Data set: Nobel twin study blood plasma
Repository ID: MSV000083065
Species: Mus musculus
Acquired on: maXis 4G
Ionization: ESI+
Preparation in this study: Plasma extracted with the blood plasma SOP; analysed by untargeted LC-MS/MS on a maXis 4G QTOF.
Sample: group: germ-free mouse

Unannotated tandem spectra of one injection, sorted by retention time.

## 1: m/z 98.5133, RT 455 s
[
78.000 : 246
79.063 : 33
86.004 : 58
87.005 : 1000
96.010 : 450
97.009 : 175
]

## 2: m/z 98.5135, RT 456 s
[
78.000 : 118
79.998 : 47
87.005 : 1000
88.005 : 64
90.999 : 51
96.012 : 258
97.010 : 66
]

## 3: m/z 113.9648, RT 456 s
[
81.994 : 120
82.996 : 152
86.011 : 111
90.948 : 134
91.003 : 370
92.953 : 82
93.004 : 58
99.006 : 99
100.944 : 166
101.006 : 120
102.949 : 114
105.935 : 96
108.012 : 125
109.011 : 117
113.965 : 1000
]

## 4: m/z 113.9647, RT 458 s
[
83.062 : 68
90.949 : 396
91.003 : 321
91.999 : 89
97.066 : 57
100.007 : 168
100.941 : 53
103.010 : 77
104.022 : 105
108.957 : 46
113.965 : 1000
]

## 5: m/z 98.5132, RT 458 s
[
77.999 : 76
80.975 : 72
87.006 : 1000
96.011 : 659
96.080 : 35
]

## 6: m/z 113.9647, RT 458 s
[
81.997 : 114
82.994 : 82
83.063 : 39
85.066 : 65
90.949 : 192
91.002 : 427
91.953 : 65
92.002 : 260
93.021 : 87
94.004 : 70
96.045 : 53
100.008 : 185
101.004 : 56
103.007 : 51
103.957 : 43
113.964 : 1000
]

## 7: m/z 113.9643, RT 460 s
[
82.929 : 89
82.996 : 92
86.994 : 84
90.948 : 230
91.003 : 470
92.001 : 344
92.025 : 111
96.047 : 89
97.065 : 89
99.992 : 102
100.006 : 114
100.945 : 97
101.005 : 186
102.011 : 248
103.015 : 121
109.014 : 116
110.010 : 121
113.966 : 1000
]

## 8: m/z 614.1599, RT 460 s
[
181.084 : 205
280.912 : 213
373.005 : 197
438.318 : 213
455.095 : 234
483.125 : 360
485.158 : 352
498.145 : 251
499.155 : 234
514.154 : 280
526.148 : 427
527.152 : 305
528.164 : 305
538.129 : 268
554.144 : 293
557.164 : 816
572.155 : 598
614.163 : 1000
]

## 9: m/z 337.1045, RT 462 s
[
97.066 : 47
165.972 : 40
166.981 : 71
194.009 : 40
223.064 : 56
235.139 : 47
237.075 : 42
244.060 : 59
247.118 : 41
249.993 : 50
276.886 : 53
279.134 : 66
279.172 : 63
279.980 : 55
285.107 : 48
294.902 : 58
335.229 : 72
337.104 : 1000
]

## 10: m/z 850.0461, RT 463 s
[
104.110 : 65
175.991 : 63
184.068 : 81
237.137 : 71
245.935 : 62
251.035 : 66
311.148 : 62
370.983 : 62
431.943 : 65
439.042 : 71
552.150 : 69
657.057 : 68
675.995 : 142
717.058 : 69
721.920 : 65
807.996 : 1000
809.000 : 276
850.046 : 113
]

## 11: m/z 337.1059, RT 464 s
[
81.070 : 99
85.100 : 54
131.002 : 60
137.022 : 51
163.075 : 62
179.110 : 74
182.091 : 56
194.999 : 54
241.120 : 78
242.974 : 54
249.857 : 60
278.884 : 49
286.107 : 53
290.872 : 71
315.954 : 91
335.180 : 62
335.224 : 54
337.105 : 1000
]

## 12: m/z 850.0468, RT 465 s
[
133.971 : 59
175.984 : 65
245.940 : 100
262.076 : 63
296.930 : 63
305.995 : 76
359.947 : 86
384.469 : 62
460.488 : 63
505.018 : 67
543.959 : 109
675.980 : 178
685.027 : 60
717.347 : 75
737.614 : 70
807.994 : 1000
808.992 : 203
850.042 : 78
]

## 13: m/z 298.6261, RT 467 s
[
83.085 : 536
86.094 : 1000
115.078 : 524
125.001 : 690
180.908 : 548
184.059 : 869
188.108 : 524
206.945 : 560
215.034 : 774
221.950 : 643
240.103 : 810
269.003 : 643
279.230 : 738
281.053 : 869
289.114 : 762
290.122 : 702
294.111 : 1000
296.900 : 690
]

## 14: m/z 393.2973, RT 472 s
[
85.031 : 66
104.105 : 75
131.006 : 66
167.016 : 72
171.090 : 125
220.903 : 66
222.982 : 90
223.049 : 79
225.113 : 73
239.955 : 81
244.025 : 65
266.873 : 100
293.179 : 91
299.084 : 77
311.075 : 66
332.005 : 86
349.057 : 72
393.302 : 1000
]

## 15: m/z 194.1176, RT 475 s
[
100.970 : 111
116.966 : 82
117.092 : 87
128.984 : 85
131.002 : 107
135.046 : 167
138.068 : 77
149.014 : 87
149.042 : 85
151.948 : 332
153.951 : 247
165.164 : 107
169.963 : 230
170.938 : 131
171.963 : 145
178.982 : 90
189.124 : 102
194.120 : 1000
]

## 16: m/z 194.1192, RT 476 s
[
107.962 : 135
108.961 : 151
113.946 : 82
122.072 : 94
123.976 : 82
128.988 : 88
131.005 : 94
135.044 : 380
138.067 : 129
149.985 : 108
153.952 : 118
155.974 : 90
166.989 : 94
169.963 : 316
170.972 : 116
171.036 : 84
171.961 : 110
194.119 : 1000
]

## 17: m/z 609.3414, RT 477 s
[
171.040 : 48
191.080 : 50
209.131 : 48
217.082 : 47
247.138 : 60
289.005 : 48
354.945 : 55
379.953 : 48
438.921 : 60
470.058 : 60
473.205 : 54
503.559 : 52
525.804 : 48
560.522 : 69
565.102 : 48
572.158 : 102
607.308 : 59
609.339 : 1000
]

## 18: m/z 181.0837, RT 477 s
[
75.010 : 187
97.972 : 332
107.070 : 176
113.966 : 214
114.964 : 183
120.915 : 389
123.049 : 324
123.083 : 248
125.966 : 218
131.978 : 187
139.925 : 492
139.962 : 172
141.922 : 187
141.961 : 935
155.976 : 187
159.970 : 1000
164.987 : 183
181.086 : 660
]

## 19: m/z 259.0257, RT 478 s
[
87.100 : 101
114.063 : 93
129.053 : 115
131.003 : 1000
149.014 : 217
166.979 : 200
167.025 : 132
168.971 : 118
178.014 : 127
184.992 : 501
186.974 : 104
186.982 : 132
196.950 : 99
223.048 : 704
230.062 : 110
249.142 : 115
257.211 : 101
257.255 : 121
]

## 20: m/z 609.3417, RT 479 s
[
118.924 : 142
123.045 : 222
158.031 : 111
214.895 : 185
220.965 : 130
269.230 : 114
273.972 : 392
277.101 : 117
277.146 : 142
341.177 : 114
368.928 : 123
399.140 : 139
432.077 : 142
499.157 : 127
542.319 : 201
607.333 : 271
607.379 : 114
609.338 : 1000
]

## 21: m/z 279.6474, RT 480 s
[
86.098 : 141
104.109 : 214
112.993 : 83
118.920 : 50
124.999 : 166
136.935 : 74
139.030 : 60
162.950 : 75
166.063 : 82
167.048 : 88
181.028 : 55
184.074 : 345
198.979 : 48
240.101 : 1000
241.107 : 145
248.962 : 49
258.047 : 52
271.145 : 55
]

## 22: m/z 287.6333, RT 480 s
[
81.071 : 233
86.098 : 226
95.083 : 167
131.001 : 180
146.974 : 158
175.149 : 151
182.025 : 142
184.075 : 486
188.923 : 148
206.925 : 306
214.937 : 132
225.104 : 126
237.057 : 123
237.990 : 258
240.097 : 1000
241.103 : 256
256.006 : 605
274.018 : 189
]

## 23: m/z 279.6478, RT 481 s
[
83.088 : 81
86.099 : 215
104.108 : 191
125.000 : 286
131.003 : 92
149.023 : 87
154.940 : 149
162.947 : 278
166.064 : 171
170.109 : 81
180.958 : 144
184.073 : 430
198.968 : 114
210.089 : 134
228.097 : 85
240.101 : 1000
241.106 : 112
242.029 : 76
]

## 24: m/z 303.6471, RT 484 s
[
99.987 : 106
104.111 : 497
125.000 : 329
131.005 : 122
136.930 : 199
140.961 : 109
166.070 : 106
171.014 : 119
180.962 : 114
184.075 : 1000
201.049 : 145
210.969 : 280
213.979 : 171
216.043 : 124
240.101 : 933
265.100 : 109
268.136 : 119
272.853 : 135
]

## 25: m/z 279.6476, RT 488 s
[
86.097 : 230
104.108 : 581
112.992 : 390
118.922 : 138
125.001 : 238
136.932 : 261
154.943 : 106
158.040 : 104
162.948 : 232
167.045 : 221
180.959 : 196
184.073 : 1000
185.079 : 93
192.959 : 106
228.979 : 155
240.101 : 385
250.113 : 103
271.142 : 182
]

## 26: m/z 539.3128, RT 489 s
[
86.097 : 116
104.108 : 993
125.002 : 101
146.983 : 76
184.074 : 1000
337.276 : 59
483.248 : 527
484.253 : 90
502.327 : 53
509.776 : 43
526.329 : 62
539.314 : 535
]

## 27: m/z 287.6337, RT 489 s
[
86.098 : 220
104.109 : 97
121.105 : 118
125.002 : 241
133.104 : 110
152.903 : 117
184.075 : 623
196.929 : 118
214.943 : 182
237.993 : 341
240.101 : 1000
252.954 : 129
254.006 : 101
256.004 : 391
274.016 : 116
278.131 : 116
279.127 : 200
283.122 : 122
]

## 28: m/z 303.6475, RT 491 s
[
83.088 : 156
86.097 : 863
91.056 : 300
104.109 : 745
112.991 : 236
118.924 : 236
125.003 : 278
134.995 : 209
162.945 : 240
180.961 : 297
184.074 : 836
185.080 : 338
240.102 : 1000
280.142 : 266
289.108 : 190
295.127 : 502
296.055 : 274
296.122 : 224
]

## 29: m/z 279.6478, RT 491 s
[
104.109 : 883
125.000 : 265
131.001 : 230
135.004 : 155
135.113 : 162
136.934 : 324
149.015 : 204
158.044 : 149
162.947 : 508
180.956 : 159
181.124 : 159
184.076 : 1000
192.958 : 259
221.152 : 188
240.096 : 217
241.102 : 178
249.076 : 149
277.980 : 223
]

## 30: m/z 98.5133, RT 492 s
[
78.001 : 286
87.006 : 979
88.005 : 143
96.009 : 1000
96.952 : 243
]

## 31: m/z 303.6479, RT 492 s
[
86.097 : 706
91.055 : 608
104.105 : 960
112.990 : 333
119.083 : 363
124.997 : 451
130.990 : 510
144.935 : 353
164.941 : 373
177.058 : 392
184.075 : 559
192.929 : 422
208.819 : 333
258.049 : 431
273.009 : 461
284.123 : 343
295.145 : 1000
297.133 : 382
]

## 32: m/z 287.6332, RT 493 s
[
87.104 : 135
116.966 : 135
118.926 : 167
125.004 : 246
125.058 : 192
131.002 : 135
139.053 : 153
148.990 : 142
166.063 : 206
184.073 : 342
186.087 : 139
194.004 : 231
197.132 : 139
212.007 : 395
212.940 : 249
223.115 : 160
240.102 : 1000
277.156 : 174
]

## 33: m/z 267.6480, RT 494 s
[
86.097 : 229
104.107 : 169
125.001 : 396
136.162 : 82
136.931 : 208
176.055 : 130
180.956 : 80
181.027 : 84
184.074 : 1000
192.954 : 139
219.854 : 140
221.859 : 83
231.852 : 71
240.028 : 129
240.099 : 518
241.113 : 141
242.873 : 108
244.869 : 292
]

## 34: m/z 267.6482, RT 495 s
[
86.098 : 208
112.992 : 139
125.002 : 363
144.075 : 146
176.054 : 236
177.007 : 139
181.031 : 188
184.075 : 869
192.955 : 165
209.081 : 219
221.033 : 167
221.151 : 236
221.855 : 224
223.846 : 129
229.852 : 141
231.849 : 347
240.099 : 1000
244.865 : 440
]

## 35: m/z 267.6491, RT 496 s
[
105.031 : 179
117.954 : 174
139.055 : 201
152.114 : 174
155.103 : 183
180.956 : 263
184.074 : 661
185.131 : 228
213.842 : 170
220.970 : 192
221.148 : 219
221.852 : 794
229.854 : 330
233.162 : 259
240.101 : 1000
242.873 : 607
244.869 : 290
254.866 : 179
]

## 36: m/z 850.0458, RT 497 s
[
104.109 : 99
105.111 : 91
138.005 : 131
155.988 : 101
175.984 : 101
329.982 : 97
344.936 : 89
345.388 : 91
368.982 : 97
376.866 : 83
655.974 : 87
675.991 : 167
677.005 : 89
729.126 : 93
807.995 : 1000
809.018 : 270
814.095 : 89
850.039 : 365
]

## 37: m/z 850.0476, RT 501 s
[
167.075 : 111
178.967 : 106
182.972 : 111
228.013 : 135
236.968 : 249
245.944 : 156
248.923 : 175
359.949 : 140
380.210 : 130
389.168 : 108
459.028 : 127
563.969 : 206
655.979 : 196
675.982 : 238
807.996 : 1000
809.010 : 182
831.069 : 132
850.051 : 394
]

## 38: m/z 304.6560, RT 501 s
[
118.917 : 472
129.069 : 349
148.038 : 510
173.014 : 500
184.076 : 1000
191.007 : 547
194.989 : 321
212.241 : 972
229.011 : 377
233.001 : 406
236.910 : 321
257.080 : 387
273.954 : 396
275.119 : 340
292.146 : 359
296.145 : 359
297.034 : 349
297.099 : 368
]

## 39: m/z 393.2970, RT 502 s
[
104.106 : 189
123.966 : 97
131.001 : 75
141.091 : 119
184.073 : 79
185.073 : 77
220.939 : 86
227.058 : 95
248.018 : 90
249.149 : 88
254.991 : 81
277.155 : 81
285.143 : 75
327.053 : 90
333.108 : 93
347.701 : 77
364.926 : 95
393.300 : 1000
]

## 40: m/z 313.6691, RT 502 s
[
104.107 : 313
112.990 : 166
124.996 : 143
136.934 : 147
144.979 : 170
162.947 : 179
184.075 : 805
196.928 : 138
206.927 : 145
214.940 : 228
240.099 : 221
252.957 : 156
256.014 : 133
273.177 : 122
277.153 : 952
279.236 : 120
286.167 : 630
313.671 : 1000
]

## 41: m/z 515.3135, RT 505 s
[
86.098 : 161
104.108 : 1000
105.112 : 76
146.981 : 65
162.949 : 47
180.958 : 37
184.074 : 146
192.960 : 58
210.965 : 37
240.032 : 42
313.274 : 127
450.776 : 37
459.249 : 706
460.249 : 151
461.249 : 38
478.326 : 123
485.773 : 54
515.312 : 932
]

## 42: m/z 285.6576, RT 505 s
[
82.980 : 140
104.109 : 284
112.991 : 677
125.000 : 157
131.001 : 153
136.929 : 144
167.024 : 162
184.075 : 1000
187.993 : 192
192.965 : 170
225.107 : 162
236.987 : 144
237.991 : 170
243.143 : 170
258.042 : 144
263.019 : 192
269.220 : 157
279.926 : 231
]

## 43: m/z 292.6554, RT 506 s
[
84.091 : 174
95.085 : 170
104.108 : 1000
112.992 : 183
136.931 : 145
139.033 : 129
161.029 : 132
162.952 : 180
163.957 : 170
184.074 : 309
192.932 : 135
220.870 : 148
221.090 : 141
228.974 : 129
240.102 : 129
254.110 : 135
271.001 : 125
284.148 : 222
]

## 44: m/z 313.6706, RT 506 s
[
95.018 : 473
104.107 : 495
111.047 : 473
126.052 : 473
153.005 : 505
154.946 : 418
158.043 : 736
163.145 : 407
169.159 : 440
184.074 : 846
192.962 : 670
244.293 : 582
256.010 : 516
268.153 : 484
276.833 : 451
277.157 : 1000
286.153 : 648
298.075 : 451
]

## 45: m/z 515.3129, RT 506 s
[
104.108 : 791
137.055 : 68
152.900 : 69
162.945 : 115
187.022 : 69
216.974 : 66
236.166 : 74
313.273 : 80
316.661 : 86
323.138 : 80
344.137 : 71
385.986 : 83
415.227 : 152
419.258 : 74
459.241 : 622
478.292 : 75
479.137 : 68
515.311 : 1000
]

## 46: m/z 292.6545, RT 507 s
[
112.994 : 653
131.002 : 1000
172.036 : 533
184.075 : 507
194.862 : 480
194.932 : 960
207.066 : 507
216.977 : 480
226.017 : 693
239.019 : 507
240.100 : 786
241.035 : 493
252.986 : 640
264.947 : 560
268.932 : 560
280.099 : 573
284.102 : 507
284.156 : 627
]

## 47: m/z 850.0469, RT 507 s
[
104.106 : 115
128.999 : 66
162.973 : 77
184.076 : 86
238.955 : 66
302.977 : 66
319.941 : 115
413.153 : 66
549.134 : 69
629.463 : 84
632.173 : 86
655.962 : 84
675.986 : 130
726.913 : 68
807.996 : 1000
809.001 : 278
824.352 : 64
850.049 : 379
]

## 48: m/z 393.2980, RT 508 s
[
95.017 : 48
98.979 : 69
99.121 : 65
153.090 : 52
159.015 : 48
208.961 : 61
267.071 : 47
277.067 : 67
293.136 : 53
300.137 : 62
314.052 : 48
327.201 : 49
331.107 : 47
331.212 : 65
335.171 : 49
346.699 : 51
359.153 : 45
393.298 : 1000
]

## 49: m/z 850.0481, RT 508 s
[
98.973 : 85
143.013 : 73
181.088 : 73
227.927 : 137
245.935 : 110
246.926 : 119
281.000 : 81
332.961 : 100
339.942 : 102
343.097 : 107
404.063 : 73
523.952 : 108
634.221 : 78
655.966 : 75
675.969 : 81
700.776 : 78
807.999 : 1000
850.051 : 220
]

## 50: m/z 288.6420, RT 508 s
[
85.067 : 423
86.098 : 433
135.046 : 443
137.009 : 907
162.947 : 577
163.014 : 484
178.920 : 505
184.075 : 402
196.932 : 680
214.935 : 618
233.970 : 381
238.040 : 484
240.097 : 1000
256.007 : 876
265.064 : 443
268.152 : 691
277.153 : 855
284.165 : 536
]

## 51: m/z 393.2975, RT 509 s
[
97.105 : 82
177.130 : 74
185.802 : 101
220.912 : 80
223.051 : 113
240.154 : 84
256.956 : 74
268.986 : 99
279.183 : 90
290.157 : 197
312.879 : 76
313.206 : 101
344.749 : 86
346.684 : 103
352.989 : 94
358.915 : 72
369.118 : 107
393.297 : 1000
]

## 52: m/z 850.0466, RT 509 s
[
104.108 : 171
115.015 : 99
125.993 : 102
175.992 : 208
196.004 : 92
197.994 : 89
234.960 : 97
275.938 : 102
301.937 : 139
339.106 : 102
450.972 : 104
467.200 : 92
542.258 : 144
546.344 : 99
731.894 : 92
807.997 : 1000
809.011 : 436
850.051 : 228
]

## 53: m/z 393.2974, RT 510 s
[
81.072 : 65
87.045 : 95
146.981 : 84
190.047 : 65
211.130 : 89
229.929 : 68
240.148 : 100
269.212 : 61
282.961 : 74
290.088 : 83
305.040 : 68
318.072 : 68
338.930 : 71
348.228 : 74
352.178 : 65
353.285 : 65
379.320 : 128
393.298 : 1000
]

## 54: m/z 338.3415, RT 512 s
[
95.087 : 154
97.105 : 166
101.058 : 85
123.042 : 161
124.092 : 103
129.112 : 87
135.123 : 92
144.992 : 94
153.054 : 98
216.969 : 96
245.012 : 89
245.859 : 85
248.989 : 81
286.863 : 85
295.224 : 105
321.319 : 320
336.223 : 87
338.338 : 1000
]

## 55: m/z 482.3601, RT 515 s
[
86.098 : 69
104.108 : 357
105.110 : 30
125.001 : 82
166.065 : 29
178.045 : 21
184.073 : 223
185.076 : 32
188.870 : 16
215.018 : 15
249.123 : 20
346.862 : 20
350.171 : 22
402.157 : 18
444.907 : 16
447.980 : 20
479.286 : 16
482.361 : 1000
]

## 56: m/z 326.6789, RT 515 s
[
86.099 : 145
104.109 : 84
136.935 : 95
137.057 : 130
149.022 : 95
159.034 : 103
184.074 : 385
195.023 : 86
197.084 : 95
201.119 : 88
223.149 : 84
240.104 : 113
240.913 : 105
246.006 : 97
281.159 : 172
282.162 : 92
290.163 : 1000
321.208 : 113
]

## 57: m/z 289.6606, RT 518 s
[
93.072 : 190
104.109 : 308
111.119 : 249
131.001 : 204
155.021 : 262
156.019 : 186
162.954 : 181
181.012 : 195
181.029 : 181
184.070 : 204
209.926 : 172
218.875 : 181
224.997 : 195
235.041 : 208
237.995 : 407
240.104 : 1000
256.004 : 552
272.157 : 226
]

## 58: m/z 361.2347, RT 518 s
[
83.022 : 62
97.100 : 73
99.026 : 54
109.101 : 57
122.064 : 70
127.076 : 60
161.066 : 51
164.079 : 54
164.988 : 53
173.067 : 53
194.918 : 62
249.073 : 60
305.249 : 60
316.689 : 53
344.664 : 57
357.811 : 59
359.196 : 56
361.234 : 1000
]

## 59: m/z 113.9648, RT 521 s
[
81.998 : 72
82.043 : 23
82.995 : 70
90.950 : 173
91.003 : 631
91.946 : 65
92.001 : 55
96.047 : 82
100.007 : 173
100.941 : 72
101.009 : 91
103.012 : 61
107.128 : 27
108.959 : 74
111.014 : 78
113.965 : 1000
]

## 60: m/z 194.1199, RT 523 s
[
107.958 : 195
109.957 : 186
112.991 : 102
135.043 : 415
136.958 : 124
141.026 : 118
141.972 : 124
148.993 : 124
149.009 : 115
151.951 : 334
152.938 : 105
152.950 : 108
158.052 : 115
169.964 : 105
170.944 : 111
180.969 : 127
184.080 : 177
194.119 : 1000
]

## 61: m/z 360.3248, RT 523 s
[
93.071 : 94
95.087 : 99
131.002 : 102
158.962 : 110
177.058 : 166
210.998 : 130
215.006 : 105
229.980 : 119
230.015 : 116
251.238 : 116
258.119 : 130
267.034 : 102
291.010 : 133
308.860 : 119
312.979 : 146
327.269 : 94
341.245 : 116
360.326 : 1000
]

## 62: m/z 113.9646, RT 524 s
[
81.996 : 185
86.994 : 274
90.950 : 338
91.002 : 200
92.000 : 179
99.947 : 70
100.944 : 81
101.005 : 205
102.006 : 70
103.077 : 87
106.965 : 61
108.010 : 109
108.957 : 105
112.053 : 54
113.965 : 1000
]

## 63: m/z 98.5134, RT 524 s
[
78.000 : 366
78.999 : 72
83.997 : 136
87.005 : 335
90.951 : 172
91.950 : 100
96.010 : 1000
97.013 : 140
]

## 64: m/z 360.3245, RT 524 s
[
101.061 : 87
105.036 : 90
149.018 : 85
151.069 : 177
239.234 : 80
252.256 : 111
257.074 : 80
278.888 : 90
292.692 : 87
303.241 : 87
305.042 : 85
315.897 : 85
322.904 : 97
324.251 : 111
330.339 : 83
332.911 : 97
345.122 : 142
360.328 : 1000
]

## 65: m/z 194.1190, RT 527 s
[
97.992 : 131
108.964 : 124
109.099 : 139
116.970 : 102
121.105 : 113
131.004 : 266
135.046 : 387
137.101 : 146
138.066 : 201
151.950 : 212
153.948 : 117
165.024 : 150
170.948 : 135
171.960 : 120
172.981 : 234
182.925 : 117
190.119 : 142
194.118 : 1000
]

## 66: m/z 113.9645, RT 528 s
[
81.998 : 377
87.992 : 112
90.950 : 279
91.001 : 307
92.000 : 321
95.027 : 115
97.008 : 103
97.066 : 92
97.968 : 61
99.948 : 92
100.008 : 215
100.946 : 251
102.011 : 123
108.019 : 137
113.967 : 1000
]

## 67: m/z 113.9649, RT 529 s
[
84.960 : 33
90.933 : 41
90.951 : 124
91.002 : 590
92.001 : 154
100.009 : 176
101.005 : 88
113.964 : 1000
]

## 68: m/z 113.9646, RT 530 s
[
75.947 : 95
80.900 : 37
81.998 : 72
83.002 : 100
90.948 : 486
91.002 : 419
91.978 : 74
100.008 : 270
100.138 : 30
100.944 : 191
101.006 : 102
102.010 : 47
103.012 : 112
109.020 : 116
111.967 : 63
113.964 : 1000
]

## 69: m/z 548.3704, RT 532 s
[
124.084 : 202
184.074 : 959
194.123 : 180
201.118 : 187
207.087 : 183
227.980 : 183
240.105 : 273
245.000 : 202
256.009 : 195
317.216 : 187
360.319 : 210
401.159 : 221
471.491 : 180
526.895 : 191
526.995 : 686
529.015 : 176
546.496 : 180
548.376 : 1000
]

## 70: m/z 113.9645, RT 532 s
[
81.997 : 137
82.995 : 82
85.943 : 61
90.001 : 143
90.948 : 234
91.002 : 444
92.000 : 255
93.007 : 86
100.008 : 55
101.005 : 141
102.010 : 50
108.960 : 119
113.965 : 1000
]

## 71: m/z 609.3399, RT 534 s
[
111.082 : 105
128.987 : 128
134.997 : 105
182.092 : 116
193.116 : 122
219.097 : 108
221.037 : 148
402.929 : 119
404.462 : 122
445.816 : 110
452.080 : 134
503.326 : 116
508.963 : 148
554.016 : 113
576.143 : 116
589.469 : 131
607.314 : 221
609.343 : 1000
]

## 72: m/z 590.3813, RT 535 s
[
104.108 : 294
133.084 : 123
155.101 : 140
184.075 : 760
211.022 : 151
222.123 : 134
228.049 : 144
237.881 : 123
251.023 : 158
258.959 : 144
352.217 : 127
361.949 : 137
364.018 : 123
395.271 : 130
463.163 : 130
463.814 : 202
483.694 : 175
590.375 : 1000
]

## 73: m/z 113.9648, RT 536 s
[
79.057 : 151
81.998 : 279
86.996 : 199
88.989 : 155
90.001 : 135
90.948 : 363
91.000 : 609
92.002 : 159
97.971 : 116
99.008 : 159
100.008 : 486
101.017 : 179
102.005 : 131
104.008 : 151
111.012 : 151
113.966 : 1000
]

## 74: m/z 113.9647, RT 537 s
[
82.997 : 74
83.062 : 126
84.016 : 102
84.994 : 59
90.949 : 421
91.003 : 630
92.002 : 79
92.082 : 41
93.002 : 190
97.066 : 48
97.970 : 70
100.006 : 429
100.944 : 109
101.006 : 137
103.011 : 50
103.118 : 72
108.961 : 41
113.964 : 1000
]
